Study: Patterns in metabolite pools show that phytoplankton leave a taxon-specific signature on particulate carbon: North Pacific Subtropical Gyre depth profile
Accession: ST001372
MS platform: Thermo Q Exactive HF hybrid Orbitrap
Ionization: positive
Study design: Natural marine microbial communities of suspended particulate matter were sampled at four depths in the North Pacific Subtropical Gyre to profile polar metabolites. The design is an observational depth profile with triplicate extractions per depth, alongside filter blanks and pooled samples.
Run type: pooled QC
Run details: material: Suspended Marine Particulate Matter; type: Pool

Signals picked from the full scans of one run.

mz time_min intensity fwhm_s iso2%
228.008 6.00 2.7e5 1 -
535.839 6.00 1.6e5 1 -
222.017 6.00 1.4e5 1 -
301.888 6.00 1.4e5 2 -
481.818 6.00 1.3e5 1 -
302.886 6.00 1.2e5 2 -
111.024 6.00 1.2e5 2 -
312.943 6.00 1.1e5 1 -
490.818 6.00 1.1e5 1 -
200.989 6.00 1.0e5 4 -
531.845 6.00 1.0e5 2 -
467.802 6.00 9.2e4 1 -
99.014 6.00 5.8e4 1 -
190.983 6.01 5.7e5 1 -
168.484 6.01 1.5e5 2 -
149.956 6.01 1.0e5 1 -
169.472 6.01 9.6e4 2 -
215.090 6.01 7.5e4 7 -
220.133 6.01 6.6e4 3 -
95.050 6.02 6.1e5 11 -
111.044 6.02 4.9e5 2 -
129.055 6.02 2.8e5 1 -
115.039 6.02 2.2e5 2 -
145.050 6.02 1.7e5 1 -
99.045 6.02 1.4e5 2 -
168.066 6.02 1.3e5 1 -
151.092 6.02 7.3e4 12 -
143.034 6.02 6.3e4 3 -
113.024 6.02 5.9e4 3 -
155.107 6.02 4.8e4 67 -
143.070 6.02 4.7e4 3 -
170.027 6.02 4.6e4 58 -
139.075 6.03 4.6e4 14 -
110.060 6.03 3.6e5 1 -
123.056 6.03 3.5e5 2 -
126.055 6.03 2.6e5 2 -
96.045 6.03 2.5e5 1 -
130.087 6.03 2.2e5 2 -
98.061 6.03 1.4e5 2 -
124.040 6.03 1.3e5 3 -
112.076 6.03 1.2e5 2 -
111.056 6.03 1.1e5 2 -
128.071 6.03 1.1e5 2 -
125.071 6.03 1.0e5 3 -
114.055 6.03 9.7e4 2 -
113.071 6.03 9.6e4 3 -
144.102 6.03 7.3e4 4 -
138.055 6.03 7.0e4 2 -
186.076 6.03 6.6e4 2 -
132.102 6.03 6.6e4 3 -
154.086 6.03 6.3e4 3 -
144.066 6.03 6.0e4 1 -
223.118 6.03 5.8e4 3 -
128.082 6.03 5.7e4 10 -
112.040 6.03 5.4e4 2 -
123.046 6.04 1.1e5 2 -
610.344 6.05 4.9e4 9 -
95.050 6.10 4.5e5 4 -
320.171 6.10 1.2e5 3 -
325.126 6.10 7.5e4 3 -
477.306 6.11 7.0e4 3 -
670.366 6.11 7.1e4 8 -
216.096 6.14 6.0e4 29 -
136.062 6.16 7.5e5 2 -
141.047 6.16 2.5e5 2 -
123.046 6.17 1.2e5 10 -
288.217 6.17 6.2e4 3 -
131.035 6.18 5.6e4 5 -
133.033 6.20 5.1e4 1 -
156.991 6.21 6.9e5 3 -
303.884 6.21 4.1e5 2 -
170.469 6.21 3.6e5 2 -
275.889 6.21 1.3e5 3 -
287.397 6.21 1.1e5 2 -
536.824 6.21 9.7e4 2 -
270.910 6.21 9.2e4 3 -
113.017 6.21 7.1e4 3 -
302.886 6.21 5.7e4 2 -
490.818 6.21 5.2e4 3 -
144.138 6.21 4.7e4 6 -
397.147 6.21 5.9e4 2 -
531.845 6.21 5.7e4 3 -
168.484 6.21 5.5e4 2 -
190.983 6.22 2.3e5 2 -
508.829 6.22 1.6e5 2 -
236.165 6.22 6.9e4 3 -
228.933 6.22 6.5e4 2 -
508.276 6.22 5.7e4 8 -
131.035 6.23 7.1e4 5 -
675.305 6.24 7.7e4 2 -
141.047 6.27 3.0e5 1 -
127.039 6.27 2.5e5 1 -
145.050 6.27 5.3e4 3 -
283.718 6.28 3.5e5 2 -
566.428 6.28 2.7e5 2 -
588.410 6.28 9.2e4 2 -
131.035 6.28 6.1e4 3 -
167.994 6.29 3.8e5 4 -
183.989 6.29 3.3e5 4 6
611.486 6.29 7.6e4 2 -
